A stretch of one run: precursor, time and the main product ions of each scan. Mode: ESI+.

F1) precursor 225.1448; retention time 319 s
mass=109.104, height=23
mass=120.961, height=24
mass=129.032, height=30
mass=130.948, height=29
mass=156.978, height=26
mass=176.059, height=13
mass=185.114, height=28
mass=206.095, height=22
mass=207.036, height=22
mass=208.117, height=22
mass=209.112, height=14
mass=223.079, height=100

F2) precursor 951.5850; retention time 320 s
mass=307.133, height=7
mass=343.129, height=7
mass=410.215, height=8
mass=437.197, height=100
mass=438.199, height=31
mass=439.223, height=7
mass=440.253, height=7
mass=455.211, height=8
mass=496.304, height=8
mass=515.281, height=8
mass=538.400, height=7
mass=697.249, height=9
mass=702.071, height=8
mass=781.737, height=7

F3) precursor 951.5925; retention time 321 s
mass=133.988, height=7
mass=164.953, height=10
mass=289.135, height=7
mass=293.108, height=7
mass=301.074, height=7
mass=303.971, height=8
mass=336.726, height=8
mass=354.349, height=8
mass=358.358, height=8
mass=429.112, height=8
mass=437.195, height=100
mass=438.201, height=45
mass=439.208, height=10
mass=682.871, height=7

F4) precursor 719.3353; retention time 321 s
mass=136.922, height=8
mass=212.255, height=8
mass=226.962, height=7
mass=303.115, height=10
mass=304.270, height=8
mass=307.182, height=9
mass=315.728, height=7
mass=366.866, height=7
mass=402.173, height=8
mass=437.193, height=100
mass=438.197, height=29
mass=439.200, height=7
mass=519.832, height=9
mass=561.299, height=10

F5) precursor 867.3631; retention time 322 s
mass=244.785, height=4
mass=280.223, height=4
mass=296.909, height=4
mass=314.915, height=5
mass=333.821, height=4
mass=365.351, height=5
mass=446.270, height=5
mass=451.317, height=5
mass=453.169, height=100
mass=454.169, height=27
mass=455.162, height=10
mass=456.174, height=16
mass=647.097, height=4
mass=783.078, height=5

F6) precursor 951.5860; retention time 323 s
mass=125.938, height=6
mass=250.180, height=7
mass=267.149, height=7
mass=334.898, height=6
mass=338.280, height=6
mass=437.195, height=100
mass=438.196, height=33
mass=439.203, height=12
mass=450.852, height=6
mass=475.240, height=5
mass=536.812, height=6
mass=536.895, height=6
mass=616.780, height=6
mass=729.836, height=6

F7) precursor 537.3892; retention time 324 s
mass=147.023, height=31
mass=156.944, height=30
mass=193.059, height=31
mass=290.056, height=34
mass=305.155, height=33
mass=346.781, height=36
mass=351.134, height=29
mass=369.872, height=39
mass=375.906, height=33
mass=402.213, height=30
mass=431.945, height=37
mass=460.829, height=38
mass=534.836, height=39
mass=537.387, height=100

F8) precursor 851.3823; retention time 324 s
mass=134.994, height=26
mass=158.968, height=27
mass=239.160, height=28
mass=244.928, height=32
mass=323.162, height=32
mass=379.217, height=24
mass=437.192, height=100
mass=460.018, height=24
mass=476.838, height=28
mass=520.758, height=28
mass=599.884, height=34
mass=645.801, height=32
mass=695.888, height=30
mass=807.960, height=36

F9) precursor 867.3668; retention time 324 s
mass=107.964, height=40
mass=123.938, height=33
mass=164.920, height=28
mass=354.211, height=29
mass=362.821, height=34
mass=417.812, height=29
mass=450.658, height=38
mass=453.166, height=76
mass=454.166, height=100
mass=502.887, height=28
mass=521.844, height=28
mass=565.106, height=32
mass=650.095, height=32
mass=846.026, height=30

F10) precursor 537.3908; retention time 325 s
mass=175.130, height=73
mass=199.039, height=78
mass=240.911, height=65
mass=265.087, height=64
mass=275.066, height=69
mass=279.004, height=73
mass=280.893, height=60
mass=306.871, height=75
mass=335.175, height=78
mass=338.308, height=85
mass=383.090, height=96
mass=437.205, height=73
mass=472.281, height=100
mass=504.231, height=85

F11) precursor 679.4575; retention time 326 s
mass=254.035, height=28
mass=290.215, height=22
mass=298.884, height=19
mass=381.242, height=15
mass=445.039, height=32
mass=461.932, height=16
mass=468.939, height=18
mass=498.829, height=19
mass=574.545, height=18
mass=577.981, height=16
mass=593.141, height=19
mass=603.159, height=21
mass=621.310, height=19
mass=677.446, height=100

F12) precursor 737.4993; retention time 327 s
mass=107.966, height=14
mass=156.944, height=15
mass=247.946, height=14
mass=264.961, height=15
mass=357.149, height=23
mass=375.266, height=23
mass=425.824, height=15
mass=438.190, height=17
mass=479.258, height=17
mass=491.129, height=17
mass=605.757, height=18
mass=614.094, height=16
mass=632.738, height=15
mass=737.504, height=100

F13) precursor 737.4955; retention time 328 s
mass=135.003, height=11
mass=278.965, height=9
mass=315.219, height=8
mass=372.818, height=8
mass=424.482, height=8
mass=432.466, height=9
mass=458.819, height=9
mass=492.145, height=9
mass=572.906, height=8
mass=595.345, height=9
mass=667.414, height=9
mass=692.935, height=9
mass=697.643, height=9
mass=737.496, height=100

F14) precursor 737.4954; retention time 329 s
mass=139.071, height=5
mass=155.068, height=5
mass=168.975, height=4
mass=263.128, height=5
mass=298.132, height=4
mass=412.093, height=5
mass=423.958, height=5
mass=471.327, height=4
mass=491.119, height=4
mass=520.786, height=7
mass=530.858, height=4
mass=534.832, height=5
mass=645.069, height=4
mass=737.505, height=100

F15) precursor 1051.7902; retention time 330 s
mass=128.067, height=20
mass=141.911, height=19
mass=313.169, height=18
mass=447.234, height=21
mass=448.174, height=20
mass=509.484, height=24
mass=537.390, height=100
mass=538.399, height=58
mass=648.202, height=19
mass=756.520, height=21
mass=779.880, height=20
mass=791.036, height=22
mass=859.319, height=20
mass=897.475, height=23

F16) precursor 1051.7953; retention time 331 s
mass=186.050, height=19
mass=206.899, height=17
mass=245.855, height=22
mass=353.205, height=17
mass=443.832, height=26
mass=536.337, height=18
mass=537.397, height=100
mass=538.161, height=18
mass=538.401, height=34
mass=540.416, height=21
mass=691.696, height=23
mass=816.512, height=23
mass=856.655, height=19
mass=870.023, height=23

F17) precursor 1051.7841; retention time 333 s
mass=128.065, height=12
mass=128.963, height=14
mass=136.081, height=12
mass=377.676, height=12
mass=468.919, height=13
mass=477.317, height=13
mass=537.397, height=100
mass=538.402, height=77
mass=539.401, height=15
mass=540.425, height=13
mass=540.795, height=14
mass=562.144, height=10
mass=702.889, height=12
mass=775.373, height=18

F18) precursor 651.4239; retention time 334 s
mass=171.062, height=46
mass=173.074, height=63
mass=340.068, height=47
mass=387.870, height=54
mass=437.192, height=57
mass=457.878, height=46
mass=559.047, height=47
mass=565.111, height=54
mass=569.315, height=51
mass=594.781, height=55
mass=627.732, height=72
mass=648.936, height=53
mass=649.443, height=42
mass=651.415, height=100

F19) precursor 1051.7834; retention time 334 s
mass=369.218, height=12
mass=392.331, height=9
mass=410.356, height=9
mass=424.888, height=11
mass=427.687, height=9
mass=437.031, height=9
mass=437.210, height=11
mass=447.149, height=14
mass=537.390, height=100
mass=538.399, height=27
mass=539.405, height=27
mass=540.389, height=20
mass=662.231, height=9
mass=662.738, height=10

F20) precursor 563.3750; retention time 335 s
mass=138.956, height=21
mass=240.992, height=33
mass=271.126, height=19
mass=288.927, height=29
mass=337.103, height=27
mass=366.821, height=22
mass=374.846, height=19
mass=399.082, height=20
mass=462.852, height=22
mass=501.202, height=17
mass=527.904, height=18
mass=531.247, height=18
mass=561.341, height=17
mass=563.381, height=100

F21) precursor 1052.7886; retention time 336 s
mass=129.055, height=13
mass=265.120, height=12
mass=385.213, height=13
mass=385.889, height=14
mass=393.973, height=13
mass=406.038, height=13
mass=421.171, height=16
mass=432.793, height=12
mass=537.271, height=17
mass=537.400, height=100
mass=537.476, height=17
mass=538.407, height=39
mass=539.396, height=33
mass=547.680, height=14

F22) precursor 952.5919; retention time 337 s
mass=202.103, height=10
mass=283.323, height=8
mass=288.249, height=7
mass=386.010, height=11
mass=435.182, height=8
mass=437.194, height=100
mass=438.203, height=11
mass=439.197, height=10
mass=455.207, height=7
mass=485.040, height=7
mass=537.390, height=16
mass=538.404, height=9
mass=737.042, height=8
mass=855.297, height=8

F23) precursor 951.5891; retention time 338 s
mass=236.159, height=26
mass=243.945, height=36
mass=334.079, height=30
mass=347.185, height=26
mass=399.746, height=35
mass=435.179, height=55
mass=437.198, height=100
mass=440.290, height=25
mass=500.742, height=25
mass=532.867, height=29
mass=537.130, height=25
mass=537.394, height=92
mass=539.382, height=45
mass=821.236, height=25

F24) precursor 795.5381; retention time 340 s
mass=134.998, height=77
mass=140.037, height=97
mass=146.028, height=100
mass=175.033, height=68
mass=313.268, height=65
mass=323.152, height=63
mass=323.177, height=82
mass=343.140, height=65
mass=404.852, height=60
mass=422.762, height=65
mass=537.379, height=60
mass=582.853, height=62
mass=623.739, height=68
mass=716.051, height=62

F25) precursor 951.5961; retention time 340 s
mass=107.966, height=34
mass=175.036, height=32
mass=323.187, height=32
mass=369.207, height=30
mass=438.318, height=36
mass=453.900, height=30
mass=519.192, height=29
mass=537.397, height=100
mass=538.392, height=35
mass=538.511, height=30
mass=646.682, height=32
mass=689.242, height=37
mass=759.686, height=34
mass=915.516, height=39

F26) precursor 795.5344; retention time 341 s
mass=107.977, height=15
mass=194.775, height=10
mass=278.038, height=11
mass=286.077, height=10
mass=289.135, height=16
mass=359.120, height=11
mass=484.873, height=11
mass=486.826, height=10
mass=539.401, height=15
mass=574.203, height=11
mass=607.018, height=10
mass=614.726, height=12
mass=758.573, height=13
mass=795.545, height=100

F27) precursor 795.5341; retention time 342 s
mass=197.134, height=9
mass=259.130, height=7
mass=283.152, height=8
mass=311.203, height=13
mass=379.108, height=9
mass=408.194, height=7
mass=521.748, height=8
mass=547.853, height=9
mass=564.004, height=22
mass=638.695, height=7
mass=669.169, height=9
mass=684.865, height=8
mass=793.545, height=8
mass=795.544, height=100

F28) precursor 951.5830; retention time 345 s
mass=111.038, height=20
mass=123.071, height=27
mass=364.401, height=20
mass=364.963, height=23
mass=377.974, height=24
mass=437.198, height=100
mass=438.184, height=34
mass=438.826, height=27
mass=456.117, height=25
mass=489.763, height=23
mass=537.397, height=92
mass=538.340, height=20
mass=538.402, height=24
mass=834.172, height=20

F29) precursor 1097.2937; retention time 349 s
mass=359.112, height=14
mass=381.097, height=100
mass=382.098, height=26
mass=383.105, height=6
mass=399.101, height=2
mass=755.169, height=3
mass=773.177, height=3

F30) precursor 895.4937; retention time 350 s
mass=98.983, height=6
mass=338.181, height=6
mass=339.929, height=5
mass=381.094, height=7
mass=403.080, height=6
mass=417.044, height=5
mass=471.062, height=5
mass=536.574, height=6
mass=537.396, height=100
mass=538.056, height=6
mass=538.403, height=62
mass=539.402, height=14
mass=702.983, height=5
mass=830.118, height=6

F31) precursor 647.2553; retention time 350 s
mass=119.025, height=23
mass=177.031, height=25
mass=226.962, height=25
mass=233.094, height=29
mass=251.103, height=23
mass=252.113, height=27
mass=289.155, height=100
mass=290.158, height=31
mass=307.168, height=29
mass=364.773, height=27
mass=503.311, height=26
mass=555.993, height=25
mass=603.477, height=38
mass=645.407, height=41

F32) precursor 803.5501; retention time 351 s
mass=198.913, height=28
mass=205.153, height=23
mass=289.161, height=23
mass=415.071, height=25
mass=433.042, height=22
mass=433.100, height=21
mass=489.829, height=25
mass=537.394, height=100
mass=538.395, height=73
mass=539.396, height=32
mass=539.444, height=27
mass=602.964, height=20
mass=631.417, height=21
mass=737.755, height=24

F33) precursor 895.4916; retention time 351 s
mass=107.962, height=12
mass=259.075, height=16
mass=268.709, height=17
mass=269.091, height=12
mass=297.067, height=15
mass=341.100, height=13
mass=524.612, height=14
mass=537.394, height=100
mass=538.390, height=17
mass=538.419, height=18
mass=538.575, height=15
mass=539.391, height=41
mass=682.372, height=16
mass=697.774, height=14

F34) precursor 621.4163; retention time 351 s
mass=129.988, height=22
mass=242.961, height=32
mass=243.122, height=20
mass=289.152, height=20
mass=342.712, height=21
mass=412.132, height=23
mass=432.996, height=23
mass=462.771, height=21
mass=523.368, height=21
mass=560.314, height=23
mass=611.428, height=23
mass=619.407, height=20
mass=619.462, height=22
mass=621.416, height=100

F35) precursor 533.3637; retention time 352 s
mass=143.014, height=9
mass=143.032, height=10
mass=175.041, height=9
mass=176.069, height=8
mass=234.995, height=12
mass=281.080, height=9
mass=300.883, height=8
mass=323.294, height=10
mass=340.722, height=9
mass=347.122, height=9
mass=376.211, height=8
mass=403.083, height=14
mass=479.959, height=8
mass=533.367, height=100

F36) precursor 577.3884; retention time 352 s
mass=200.995, height=23
mass=217.087, height=25
mass=240.964, height=24
mass=289.152, height=30
mass=289.934, height=29
mass=312.848, height=26
mass=317.137, height=30
mass=329.887, height=24
mass=369.138, height=25
mass=369.807, height=23
mass=429.297, height=31
mass=440.771, height=29
mass=575.381, height=29
mass=577.396, height=100

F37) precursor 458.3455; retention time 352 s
mass=124.082, height=42
mass=129.857, height=25
mass=199.092, height=45
mass=224.891, height=23
mass=230.135, height=100
mass=262.127, height=24
mass=286.199, height=30
mass=288.195, height=25
mass=303.149, height=32
mass=342.263, height=67
mass=343.258, height=24
mass=395.024, height=44
mass=407.068, height=30
mass=455.287, height=39

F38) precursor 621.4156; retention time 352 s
mass=107.972, height=49
mass=177.915, height=33
mass=305.211, height=31
mass=312.141, height=27
mass=335.988, height=36
mass=442.042, height=57
mass=485.009, height=36
mass=493.173, height=40
mass=539.393, height=38
mass=565.139, height=26
mass=579.829, height=32
mass=582.334, height=29
mass=615.031, height=65
mass=621.414, height=100

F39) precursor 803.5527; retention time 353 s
mass=225.232, height=14
mass=254.003, height=15
mass=357.142, height=13
mass=386.346, height=14
mass=518.766, height=15
mass=535.830, height=14
mass=537.394, height=100
mass=538.406, height=24
mass=539.385, height=37
mass=604.763, height=14
mass=618.684, height=15
mass=655.707, height=15
mass=661.335, height=14
mass=801.490, height=18

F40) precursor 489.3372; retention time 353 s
mass=135.008, height=18
mass=167.996, height=17
mass=207.065, height=13
mass=246.916, height=15
mass=255.038, height=14
mass=282.797, height=17
mass=310.891, height=11
mass=365.160, height=17
mass=403.023, height=14
mass=403.155, height=14
mass=406.471, height=19
mass=419.172, height=12
mass=431.866, height=14
mass=489.336, height=100

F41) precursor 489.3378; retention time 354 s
mass=213.946, height=62
mass=220.930, height=98
mass=224.137, height=68
mass=266.856, height=70
mass=311.386, height=66
mass=337.266, height=85
mass=340.861, height=79
mass=341.203, height=72
mass=383.157, height=60
mass=417.145, height=72
mass=419.196, height=72
mass=437.172, height=77
mass=451.008, height=96
mass=462.411, height=100

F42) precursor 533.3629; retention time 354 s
mass=128.958, height=38
mass=255.888, height=70
mass=259.164, height=38
mass=310.855, height=44
mass=320.320, height=49
mass=330.972, height=42
mass=331.016, height=49
mass=335.066, height=39
mass=369.168, height=56
mass=402.879, height=43
mass=417.247, height=44
mass=422.082, height=38
mass=433.074, height=100
mass=533.361, height=80

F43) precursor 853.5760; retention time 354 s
mass=337.097, height=14
mass=338.085, height=10
mass=338.111, height=12
mass=355.981, height=15
mass=386.014, height=11
mass=394.858, height=11
mass=406.310, height=12
mass=537.396, height=26
mass=538.385, height=19
mass=544.823, height=12
mass=607.120, height=11
mass=651.148, height=11
mass=719.020, height=10
mass=853.588, height=100

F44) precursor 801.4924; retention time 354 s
mass=281.707, height=15
mass=346.973, height=19
mass=371.156, height=13
mass=501.039, height=18
mass=537.391, height=58
mass=538.402, height=37
mass=539.148, height=19
mass=539.385, height=20
mass=542.234, height=18
mass=601.264, height=19
mass=625.614, height=19
mass=639.056, height=23
mass=798.511, height=16
mass=801.497, height=100

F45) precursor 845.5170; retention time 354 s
mass=117.115, height=38
mass=135.003, height=26
mass=138.073, height=42
mass=275.898, height=38
mass=330.184, height=30
mass=422.884, height=33
mass=491.305, height=35
mass=498.811, height=28
mass=533.837, height=34
mass=537.386, height=60
mass=579.724, height=27
mass=590.295, height=28
mass=710.008, height=25
mass=845.515, height=100

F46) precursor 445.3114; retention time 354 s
mass=213.937, height=9
mass=215.021, height=16
mass=269.212, height=13
mass=276.342, height=18
mass=357.898, height=16
mass=359.055, height=12
mass=362.302, height=9
mass=369.142, height=12
mass=379.147, height=9
mass=380.842, height=14
mass=401.151, height=9
mass=419.164, height=10
mass=443.265, height=14
mass=445.317, height=100

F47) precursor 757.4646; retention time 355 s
mass=103.888, height=14
mass=198.158, height=13
mass=240.902, height=14
mass=331.168, height=14
mass=357.141, height=16
mass=391.173, height=13
mass=403.191, height=13
mass=415.075, height=14
mass=423.126, height=12
mass=537.398, height=15
mass=539.420, height=14
mass=609.810, height=13
mass=709.112, height=12
mass=757.475, height=100

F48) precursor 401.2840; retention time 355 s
mass=106.064, height=26
mass=124.902, height=23
mass=135.091, height=20
mass=181.037, height=23
mass=186.207, height=28
mass=223.274, height=34
mass=265.077, height=24
mass=273.112, height=23
mass=283.266, height=80
mass=284.273, height=26
mass=297.290, height=27
mass=301.066, height=36
mass=357.161, height=25
mass=401.283, height=100

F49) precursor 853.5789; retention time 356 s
mass=102.070, height=12
mass=249.079, height=12
mass=337.105, height=10
mass=340.105, height=13
mass=370.186, height=11
mass=371.172, height=13
mass=420.799, height=10
mass=537.374, height=10
mass=537.435, height=13
mass=538.393, height=11
mass=685.427, height=13
mass=717.964, height=12
mass=742.856, height=10
mass=853.586, height=100

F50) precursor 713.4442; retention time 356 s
mass=126.083, height=7
mass=135.825, height=8
mass=185.082, height=7
mass=190.927, height=7
mass=193.062, height=7
mass=216.246, height=7
mass=227.135, height=7
mass=263.857, height=7
mass=354.136, height=7
mass=412.043, height=7
mass=440.190, height=7
mass=489.120, height=9
mass=568.100, height=8
mass=713.443, height=100

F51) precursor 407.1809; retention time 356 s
mass=110.931, height=63
mass=133.063, height=54
mass=142.935, height=59
mass=149.028, height=100
mass=159.986, height=85
mass=180.064, height=72
mass=192.109, height=61
mass=194.114, height=70
mass=220.998, height=76
mass=247.840, height=48
mass=274.116, height=65
mass=274.917, height=67
mass=324.997, height=72
mass=407.176, height=100

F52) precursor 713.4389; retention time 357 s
mass=134.996, height=10
mass=230.106, height=10
mass=288.922, height=11
mass=343.948, height=11
mass=347.163, height=10
mass=371.179, height=12
mass=372.171, height=11
mass=407.183, height=10
mass=422.164, height=12
mass=462.921, height=11
mass=465.168, height=14
mass=465.210, height=10
mass=704.636, height=12
mass=713.441, height=100

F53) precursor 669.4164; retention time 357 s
mass=96.974, height=7
mass=113.071, height=8
mass=122.983, height=6
mass=183.097, height=10
mass=186.080, height=6
mass=245.093, height=6
mass=359.150, height=6
mass=359.301, height=6
mass=391.203, height=11
mass=407.187, height=6
mass=531.954, height=6
mass=537.386, height=10
mass=653.899, height=7
mass=669.420, height=100

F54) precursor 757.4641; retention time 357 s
mass=200.105, height=42
mass=204.874, height=36
mass=224.912, height=43
mass=308.789, height=59
mass=317.924, height=38
mass=320.883, height=34
mass=340.164, height=45
mass=509.263, height=31
mass=523.277, height=34
mass=537.393, height=32
mass=592.793, height=31
mass=682.039, height=33
mass=707.211, height=31
mass=757.463, height=100

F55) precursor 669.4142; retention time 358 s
mass=156.075, height=10
mass=171.058, height=9
mass=199.095, height=9
mass=243.119, height=10
mass=277.246, height=9
mass=316.889, height=11
mass=409.224, height=11
mass=424.445, height=11
mass=435.206, height=9
mass=463.199, height=9
mass=537.393, height=19
mass=593.389, height=9
mass=648.049, height=10
mass=669.419, height=100

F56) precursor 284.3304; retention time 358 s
mass=131.936, height=71
mass=173.038, height=100
mass=204.020, height=29
mass=271.044, height=44

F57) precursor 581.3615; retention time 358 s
mass=155.065, height=6
mass=172.068, height=7
mass=186.090, height=6
mass=230.112, height=7
mass=244.029, height=6
mass=271.155, height=7
mass=286.905, height=9
mass=304.992, height=6
mass=329.096, height=6
mass=331.171, height=6
mass=371.160, height=6
mass=511.704, height=7
mass=545.313, height=6
mass=581.364, height=100

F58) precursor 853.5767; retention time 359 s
mass=183.016, height=43
mass=315.194, height=32
mass=324.925, height=33
mass=329.125, height=43
mass=337.083, height=36
mass=338.096, height=40
mass=441.151, height=35
mass=496.130, height=33
mass=514.197, height=40
mass=537.381, height=43
mass=538.395, height=48
mass=570.612, height=32
mass=645.306, height=33
mass=853.589, height=100

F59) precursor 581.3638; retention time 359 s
mass=112.058, height=6
mass=113.056, height=6
mass=139.068, height=5
mass=146.999, height=7
mass=187.001, height=6
mass=188.944, height=5
mass=243.124, height=13
mass=245.084, height=6
mass=259.110, height=5
mass=287.150, height=6
mass=331.170, height=5
mass=353.170, height=5
mass=375.195, height=5
mass=581.367, height=100

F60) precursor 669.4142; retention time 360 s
mass=132.992, height=81
mass=214.123, height=83
mass=246.101, height=83
mass=262.865, height=77
mass=277.116, height=100
mass=311.291, height=74
mass=337.314, height=72
mass=343.128, height=72
mass=357.153, height=74
mass=381.141, height=79
mass=537.394, height=94
mass=538.381, height=72
mass=538.418, height=87
mass=667.349, height=72

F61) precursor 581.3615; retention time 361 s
mass=116.975, height=40
mass=146.936, height=44
mass=158.964, height=44
mass=171.067, height=40
mass=212.185, height=34
mass=240.967, height=30
mass=245.134, height=45
mass=313.186, height=38
mass=333.926, height=29
mass=344.786, height=27
mass=399.169, height=31
mass=410.146, height=34
mass=579.316, height=29
mass=581.369, height=100

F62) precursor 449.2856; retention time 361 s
mass=125.064, height=18
mass=127.039, height=18
mass=157.079, height=16
mass=210.080, height=15
mass=277.010, height=15
mass=296.319, height=16
mass=341.111, height=16
mass=365.152, height=15
mass=394.024, height=16
mass=401.163, height=20
mass=405.165, height=33
mass=406.158, height=19
mass=430.428, height=18
mass=449.292, height=100

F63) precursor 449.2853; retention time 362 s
mass=106.045, height=22
mass=159.111, height=24
mass=171.061, height=22
mass=180.016, height=25
mass=236.988, height=24
mass=317.154, height=24
mass=327.167, height=23
mass=366.147, height=25
mass=371.163, height=22
mass=387.156, height=30
mass=403.131, height=22
mass=436.428, height=26
mass=447.103, height=23
mass=449.289, height=100

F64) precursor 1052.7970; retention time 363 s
mass=129.986, height=3
mass=136.043, height=2
mass=162.973, height=4
mass=322.729, height=2
mass=457.209, height=2
mass=467.209, height=3
mass=526.542, height=3
mass=532.114, height=3
mass=537.395, height=100
mass=538.398, height=25
mass=539.396, height=15
mass=540.396, height=3
mass=568.935, height=3
mass=756.365, height=3

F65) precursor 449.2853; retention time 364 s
mass=210.955, height=89
mass=217.051, height=96
mass=218.059, height=56
mass=220.850, height=56
mass=236.985, height=100
mass=284.000, height=76
mass=302.010, height=80
mass=351.146, height=70
mass=367.091, height=72
mass=385.123, height=81
mass=406.162, height=87
mass=423.170, height=65
mass=437.176, height=89
mass=438.192, height=94

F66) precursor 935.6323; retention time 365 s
mass=120.974, height=7
mass=146.981, height=22
mass=221.058, height=6
mass=246.113, height=8
mass=254.800, height=8
mass=265.976, height=6
mass=321.145, height=12
mass=323.162, height=7
mass=419.182, height=14
mass=420.118, height=8
mass=420.179, height=11
mass=421.233, height=100
mass=422.237, height=28
mass=844.053, height=6

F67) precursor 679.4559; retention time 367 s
mass=234.995, height=9
mass=280.893, height=10
mass=355.144, height=11
mass=371.181, height=9
mass=373.183, height=10
mass=373.964, height=9
mass=385.428, height=9
mass=400.064, height=11
mass=459.967, height=8
mass=507.127, height=11
mass=507.329, height=10
mass=614.198, height=10
mass=669.251, height=11
mass=679.462, height=100

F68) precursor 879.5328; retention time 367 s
mass=162.940, height=8
mass=204.236, height=9
mass=282.952, height=10
mass=365.136, height=100
mass=365.199, height=11
mass=366.138, height=38
mass=371.168, height=10
mass=537.177, height=12
mass=537.397, height=23
mass=537.459, height=10
mass=538.398, height=14
mass=599.290, height=8
mass=835.316, height=10
mass=862.296, height=8

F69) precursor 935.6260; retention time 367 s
mass=311.123, height=29
mass=357.154, height=22
mass=371.176, height=33
mass=419.132, height=33
mass=419.189, height=71
mass=420.200, height=28
mass=420.241, height=24
mass=421.228, height=100
mass=422.239, height=28
mass=477.156, height=24
mass=537.399, height=25
mass=538.418, height=29
mass=539.398, height=23
mass=618.279, height=34

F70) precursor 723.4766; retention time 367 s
mass=150.924, height=43
mass=337.106, height=26
mass=342.930, height=28
mass=371.151, height=28
mass=401.185, height=31
mass=417.190, height=28
mass=420.180, height=37
mass=433.195, height=29
mass=452.316, height=26
mass=537.393, height=59
mass=621.053, height=26
mass=641.107, height=29
mass=721.323, height=29
mass=723.487, height=100

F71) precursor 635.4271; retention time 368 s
mass=132.082, height=12
mass=172.031, height=13
mass=177.122, height=15
mass=197.976, height=17
mass=214.957, height=18
mass=296.902, height=13
mass=357.130, height=12
mass=371.171, height=19
mass=403.007, height=13
mass=403.063, height=13
mass=463.280, height=15
mass=576.684, height=12
mass=617.783, height=13
mass=635.431, height=100

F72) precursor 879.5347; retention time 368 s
mass=191.029, height=10
mass=226.955, height=11
mass=258.716, height=10
mass=357.138, height=13
mass=364.840, height=12
mass=365.136, height=100
mass=366.140, height=25
mass=367.129, height=18
mass=369.168, height=10
mass=371.173, height=16
mass=456.149, height=11
mass=537.392, height=35
mass=539.394, height=20
mass=716.204, height=11

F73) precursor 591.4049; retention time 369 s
mass=123.117, height=19
mass=174.788, height=18
mass=179.975, height=21
mass=243.134, height=18
mass=250.179, height=16
mass=261.171, height=18
mass=318.062, height=16
mass=357.168, height=24
mass=358.143, height=16
mass=371.153, height=22
mass=385.173, height=17
mass=480.844, height=15
mass=487.167, height=20
mass=591.409, height=100

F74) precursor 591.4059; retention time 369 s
mass=188.916, height=21
mass=338.338, height=20
mass=346.858, height=21
mass=356.829, height=12
mass=371.153, height=21
mass=382.101, height=12
mass=429.231, height=23
mass=432.370, height=11
mass=489.375, height=13
mass=545.483, height=14
mass=548.094, height=11
mass=571.163, height=12
mass=589.279, height=13
mass=591.406, height=100

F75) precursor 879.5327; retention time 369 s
mass=325.890, height=9
mass=350.150, height=8
mass=365.136, height=100
mass=366.140, height=16
mass=371.144, height=9
mass=385.185, height=11
mass=433.762, height=10
mass=507.126, height=10
mass=537.395, height=36
mass=538.384, height=11
mass=539.360, height=9
mass=539.407, height=12
mass=736.047, height=8
mass=784.079, height=8

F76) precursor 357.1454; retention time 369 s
mass=99.007, height=23
mass=103.977, height=24
mass=109.102, height=24
mass=192.106, height=30
mass=255.102, height=30
mass=259.062, height=25
mass=271.061, height=100
mass=272.066, height=30
mass=273.066, height=24
mass=283.021, height=28
mass=283.055, height=25
mass=284.064, height=24
mass=285.077, height=45
mass=315.092, height=40

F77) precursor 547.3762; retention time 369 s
mass=151.982, height=10
mass=220.992, height=8
mass=278.210, height=7
mass=287.897, height=7
mass=356.160, height=13
mass=370.837, height=8
mass=371.167, height=11
mass=439.839, height=11
mass=447.271, height=14
mass=461.303, height=13
mass=510.125, height=8
mass=525.555, height=13
mass=545.171, height=9
mass=547.384, height=100

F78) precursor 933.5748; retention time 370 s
mass=307.764, height=33
mass=348.874, height=32
mass=371.163, height=37
mass=372.164, height=42
mass=387.238, height=33
mass=389.183, height=32
mass=419.183, height=35
mass=421.234, height=100
mass=447.995, height=33
mass=507.772, height=31
mass=522.229, height=31
mass=694.328, height=29
mass=746.342, height=41
mass=796.922, height=31

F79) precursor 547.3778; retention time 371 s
mass=96.876, height=70
mass=149.067, height=98
mass=177.114, height=100
mass=217.116, height=64
mass=226.030, height=64
mass=230.918, height=68
mass=288.150, height=92
mass=304.147, height=77
mass=371.165, height=77
mass=411.110, height=96
mass=439.497, height=66
mass=492.285, height=66
mass=537.466, height=81
mass=545.413, height=77

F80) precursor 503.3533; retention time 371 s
mass=166.069, height=13
mass=181.002, height=12
mass=201.162, height=12
mass=219.079, height=15
mass=310.255, height=12
mass=330.878, height=14
mass=339.048, height=15
mass=344.172, height=13
mass=385.314, height=14
mass=414.908, height=13
mass=442.167, height=14
mass=451.943, height=14
mass=467.298, height=13
mass=503.353, height=100

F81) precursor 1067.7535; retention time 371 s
mass=313.179, height=35
mass=327.927, height=35
mass=385.173, height=39
mass=454.871, height=42
mass=537.434, height=34
mass=542.067, height=52
mass=551.407, height=35
mass=553.373, height=100
mass=555.383, height=65
mass=556.363, height=32
mass=610.832, height=33
mass=705.343, height=32
mass=817.220, height=43
mass=882.876, height=34

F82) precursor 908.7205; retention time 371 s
mass=278.905, height=27
mass=280.109, height=24
mass=336.831, height=24
mass=374.156, height=26
mass=392.309, height=29
mass=392.320, height=36
mass=393.323, height=31
mass=394.327, height=100
mass=395.332, height=41
mass=399.240, height=23
mass=480.901, height=26
mass=506.096, height=25
mass=537.377, height=62
mass=709.965, height=28

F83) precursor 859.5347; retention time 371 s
mass=137.935, height=54
mass=226.949, height=36
mass=260.053, height=45
mass=344.220, height=93
mass=350.314, height=38
mass=371.161, height=35
mass=460.863, height=48
mass=493.151, height=43
mass=536.313, height=44
mass=537.395, height=64
mass=538.371, height=34
mass=604.724, height=36
mass=847.803, height=41
mass=859.532, height=100

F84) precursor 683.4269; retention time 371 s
mass=173.085, height=31
mass=219.029, height=31
mass=235.004, height=26
mass=305.781, height=24
mass=331.175, height=30
mass=357.141, height=66
mass=357.177, height=32
mass=371.173, height=23
mass=385.834, height=23
mass=419.216, height=27
mass=498.927, height=26
mass=586.813, height=28
mass=597.210, height=24
mass=683.433, height=100

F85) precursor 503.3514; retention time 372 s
mass=134.952, height=23
mass=240.911, height=24
mass=273.958, height=26
mass=277.093, height=22
mass=281.129, height=28
mass=301.028, height=34
mass=308.876, height=26
mass=364.073, height=27
mass=424.436, height=22
mass=426.937, height=26
mass=442.155, height=25
mass=460.192, height=29
mass=493.686, height=28
mass=503.357, height=100

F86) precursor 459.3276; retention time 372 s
mass=99.986, height=12
mass=145.089, height=16
mass=147.112, height=18
mass=183.811, height=11
mass=209.186, height=12
mass=258.105, height=17
mass=269.202, height=13
mass=372.153, height=14
mass=391.039, height=14
mass=413.110, height=15
mass=433.182, height=12
mass=456.277, height=15
mass=457.387, height=13
mass=459.332, height=100

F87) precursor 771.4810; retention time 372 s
mass=344.878, height=14
mass=355.170, height=11
mass=370.301, height=17
mass=371.168, height=15
mass=390.181, height=12
mass=457.868, height=15
mass=509.132, height=15
mass=523.272, height=13
mass=537.397, height=12
mass=565.124, height=15
mass=604.352, height=18
mass=685.393, height=19
mass=769.453, height=12
mass=771.486, height=100

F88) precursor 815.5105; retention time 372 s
mass=243.131, height=15
mass=243.932, height=17
mass=300.200, height=17
mass=411.829, height=18
mass=417.340, height=16
mass=483.165, height=14
mass=537.391, height=54
mass=538.398, height=28
mass=595.339, height=14
mass=633.554, height=17
mass=644.744, height=18
mass=666.740, height=19
mass=751.271, height=14
mass=815.507, height=100

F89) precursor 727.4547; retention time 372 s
mass=157.024, height=11
mass=184.108, height=11
mass=199.087, height=10
mass=205.190, height=10
mass=227.129, height=16
mass=243.118, height=12
mass=276.116, height=10
mass=371.167, height=10
mass=372.159, height=10
mass=417.223, height=11
mass=580.303, height=13
mass=642.343, height=10
mass=666.344, height=11
mass=727.459, height=100

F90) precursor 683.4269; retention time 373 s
mass=159.025, height=33
mass=203.055, height=21
mass=227.129, height=26
mass=239.089, height=28
mass=275.928, height=25
mass=346.866, height=26
mass=371.162, height=28
mass=372.168, height=22
mass=389.160, height=35
mass=578.990, height=25
mass=592.371, height=22
mass=680.469, height=40
mass=681.472, height=25
mass=683.435, height=100

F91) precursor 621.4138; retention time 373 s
mass=168.962, height=26
mass=226.946, height=28
mass=235.936, height=30
mass=240.960, height=100
mass=242.960, height=42
mass=338.920, height=27
mass=386.174, height=26
mass=409.735, height=38
mass=431.130, height=26
mass=537.383, height=32
mass=538.390, height=26
mass=540.368, height=26
mass=579.342, height=29
mass=621.409, height=90

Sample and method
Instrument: maXis
Material: natural product library compound MLS000728624
Method: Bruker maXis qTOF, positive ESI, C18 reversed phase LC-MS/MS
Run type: standard
Title: NIH Natural Products Library
